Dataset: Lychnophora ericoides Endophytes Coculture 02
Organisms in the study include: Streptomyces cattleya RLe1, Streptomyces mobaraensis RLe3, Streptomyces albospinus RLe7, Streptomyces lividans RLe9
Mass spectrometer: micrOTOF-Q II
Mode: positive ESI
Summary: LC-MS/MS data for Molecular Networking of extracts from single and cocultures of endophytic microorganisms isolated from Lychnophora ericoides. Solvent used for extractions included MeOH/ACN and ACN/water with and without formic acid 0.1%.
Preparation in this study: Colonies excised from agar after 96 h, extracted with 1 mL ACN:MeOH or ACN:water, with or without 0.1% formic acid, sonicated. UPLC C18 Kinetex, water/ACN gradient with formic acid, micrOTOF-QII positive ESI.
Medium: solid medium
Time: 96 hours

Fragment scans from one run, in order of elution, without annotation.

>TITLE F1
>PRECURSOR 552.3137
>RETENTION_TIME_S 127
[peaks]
* 355.209 = 100
* 520.283 = 77
* 369.224 = 45
* 237.140 = 29
* 325.127 = 29
* 329.232 = 27
* 356.214 = 26
* 534.296 = 22
* 183.095 = 19
* 337.200 = 19
* 251.154 = 18
* 387.228 = 18
* 552.309 = 18
* 521.289 = 15
END

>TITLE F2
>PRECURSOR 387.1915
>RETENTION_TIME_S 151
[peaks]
* 288.123 = 100
* 387.189 = 77
* 289.124 = 18
* 336.917 = 11
* 294.106 = 8
* 258.085 = 7
* 303.126 = 7
* 300.893 = 6
* 270.121 = 6
* 299.901 = 6
* 282.884 = 5
* 272.885 = 5
* 346.892 = 5
* 264.872 = 5
END

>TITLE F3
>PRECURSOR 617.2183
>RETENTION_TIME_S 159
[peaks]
* 431.242 = 100
* 350.185 = 76
* 258.159 = 58
* 540.007 = 53
* 214.169 = 48
* 293.126 = 44
* 394.174 = 42
* 617.213 = 42
* 596.320 = 35
* 347.041 = 33
* 597.324 = 31
* 241.135 = 31
* 237.142 = 29
* 393.975 = 28
END

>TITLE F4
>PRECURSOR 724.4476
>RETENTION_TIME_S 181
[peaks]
* 724.448 = 100
* 436.281 = 40
* 378.236 = 12
* 437.285 = 9
* 662.448 = 7
* 666.410 = 6
* 706.440 = 5
* 664.434 = 5
* 392.249 = 5
* 567.342 = 4
* 667.412 = 3
* 408.263 = 3
* 663.442 = 3
* 496.300 = 3
END

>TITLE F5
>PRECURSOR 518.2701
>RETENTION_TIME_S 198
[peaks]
* 257.187 = 100
* 341.185 = 74
* 186.120 = 64
* 275.202 = 57
* 516.397 = 47
* 500.252 = 41
END

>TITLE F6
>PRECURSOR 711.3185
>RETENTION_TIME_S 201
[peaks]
* 711.315 = 100
* 297.125 = 31
* 425.183 = 19
* 279.116 = 14
* 523.232 = 8
* 694.287 = 7
* 583.255 = 7
* 298.131 = 6
* 515.755 = 5
* 299.142 = 5
* 253.137 = 5
* 565.244 = 5
* 281.127 = 4
* 426.183 = 4
END

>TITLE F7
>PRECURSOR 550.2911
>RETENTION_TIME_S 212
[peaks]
* 518.259 = 100
* 550.288 = 52
* 519.263 = 31
* 532.272 = 19
* 520.262 = 8
* 533.276 = 6
* 341.185 = 6
* 470.809 = 4
* 500.262 = 4
END

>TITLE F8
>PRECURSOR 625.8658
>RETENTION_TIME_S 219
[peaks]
* 622.031 = 100
* 623.034 = 94
* 624.036 = 18
* 540.006 = 17
* 541.006 = 12
* 477.991 = 11
* 289.951 = 10
* 559.019 = 7
* 413.969 = 7
* 267.941 = 7
* 558.023 = 7
* 393.971 = 6
* 455.993 = 6
* 331.955 = 6
END

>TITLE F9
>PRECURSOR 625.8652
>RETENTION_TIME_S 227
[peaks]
* 622.031 = 100
* 623.031 = 59
* 268.205 = 20
* 624.035 = 18
* 540.004 = 16
* 200.147 = 12
* 470.328 = 11
* 541.003 = 10
* 384.256 = 9
* 477.994 = 8
* 402.259 = 8
* 404.751 = 7
* 455.991 = 7
* 475.992 = 7
END

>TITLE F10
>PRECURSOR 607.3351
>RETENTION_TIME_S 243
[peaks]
* 607.330 = 100
* 598.817 = 49
* 543.781 = 47
* 599.318 = 28
* 544.279 = 20
* 277.160 = 19
* 504.255 = 17
* 392.191 = 16
* 447.236 = 12
* 563.247 = 12
* 599.821 = 12
* 602.268 = 12
* 335.169 = 11
* 545.238 = 11
END

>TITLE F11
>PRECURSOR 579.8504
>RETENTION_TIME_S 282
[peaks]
* 579.845 = 100
* 557.828 = 18
* 299.255 = 7
* 401.211 = 7
* 570.835 = 6
* 558.331 = 5
* 451.771 = 5
* 343.699 = 5
* 571.338 = 5
* 283.019 = 4
* 571.834 = 4
* 566.346 = 4
* 419.214 = 4
* 487.305 = 4
END

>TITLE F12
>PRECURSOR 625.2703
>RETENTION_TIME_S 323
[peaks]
* 622.032 = 100
* 623.036 = 30
* 540.005 = 11
* 475.997 = 6
* 455.988 = 5
* 625.269 = 5
* 477.990 = 5
* 393.971 = 5
* 413.978 = 4
* 558.016 = 4
* 541.014 = 3
* 331.957 = 3
* 415.975 = 3
* 289.951 = 3
END

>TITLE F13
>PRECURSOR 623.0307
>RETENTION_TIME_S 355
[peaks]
* 623.034 = 100
* 540.009 = 85
* 475.991 = 49
* 477.993 = 33
* 558.018 = 32
* 393.971 = 28
* 331.955 = 26
* 413.981 = 21
* 455.995 = 18
* 351.965 = 17
* 415.974 = 15
* 245.941 = 15
* 541.013 = 14
* 287.948 = 11
END

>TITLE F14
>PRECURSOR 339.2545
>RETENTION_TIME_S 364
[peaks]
* 317.204 = 100
* 299.195 = 62
* 318.207 = 40
* 281.182 = 31
* 223.056 = 22
* 300.196 = 17
* 335.212 = 10
* 282.184 = 8
* 321.193 = 6
* 319.203 = 5
END

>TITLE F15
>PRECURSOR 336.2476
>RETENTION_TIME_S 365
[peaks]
* 317.202 = 100
* 299.192 = 62
* 281.183 = 33
* 223.055 = 26
* 224.142 = 13
* 318.207 = 11
* 300.194 = 11
* 282.186 = 11
* 319.201 = 4
* 321.194 = 3
* 283.186 = 2
* 224.057 = 2
END

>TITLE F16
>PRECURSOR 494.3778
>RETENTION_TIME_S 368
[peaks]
* 336.245 = 100
* 224.142 = 62
* 336.748 = 43
* 373.227 = 19
* 317.203 = 17
* 223.054 = 17
* 337.247 = 10
* 299.194 = 8
* 391.238 = 7
* 281.184 = 6
* 337.752 = 4
* 225.145 = 4
* 374.234 = 3
* 335.215 = 3
END

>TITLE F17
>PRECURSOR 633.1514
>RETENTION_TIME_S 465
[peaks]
* 633.149 = 100
* 631.445 = 4
END

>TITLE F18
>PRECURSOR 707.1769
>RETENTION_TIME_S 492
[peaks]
* 705.481 = 100
* 703.473 = 73
END

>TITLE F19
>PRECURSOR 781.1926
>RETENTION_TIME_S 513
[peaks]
* 781.188 = 100
* 779.517 = 7
* 777.518 = 3
* 779.211 = 2
END

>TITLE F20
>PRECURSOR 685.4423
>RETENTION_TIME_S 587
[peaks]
* 685.437 = 100
END

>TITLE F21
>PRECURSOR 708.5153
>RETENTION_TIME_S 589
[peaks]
* 663.446 = 100
* 495.264 = 98
* 607.388 = 71
* 551.324 = 69
* 439.204 = 38
* 664.454 = 36
* 608.391 = 33
* 496.265 = 29
* 552.330 = 26
* 383.140 = 19
* 665.456 = 13
* 440.205 = 12
* 609.390 = 8
* 497.269 = 4
END

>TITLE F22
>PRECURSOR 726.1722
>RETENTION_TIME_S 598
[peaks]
* 685.437 = 100
* 686.437 = 45
* 687.450 = 10
* 726.172 = 9
END

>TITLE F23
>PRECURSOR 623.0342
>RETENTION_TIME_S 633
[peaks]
* 623.030 = 100
* 311.298 = 80
* 540.006 = 62
* 340.357 = 56
* 477.988 = 37
* 455.993 = 25
* 558.021 = 21
* 444.777 = 18
* 329.956 = 16
* 393.977 = 16
* 475.993 = 16
END

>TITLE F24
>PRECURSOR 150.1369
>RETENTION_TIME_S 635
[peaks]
* 135.114 = 100
* 134.107 = 72
* 150.137 = 66
* 136.116 = 25
* 148.120 = 7
END

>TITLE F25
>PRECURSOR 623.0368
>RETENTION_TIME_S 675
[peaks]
* 623.031 = 100
* 540.004 = 71
* 558.014 = 30
* 393.971 = 29
* 455.989 = 28
* 477.987 = 27
* 331.956 = 22
* 475.989 = 21
* 413.978 = 19
* 351.962 = 15
* 349.966 = 12
* 287.950 = 12
* 289.950 = 11
* 415.971 = 11
END
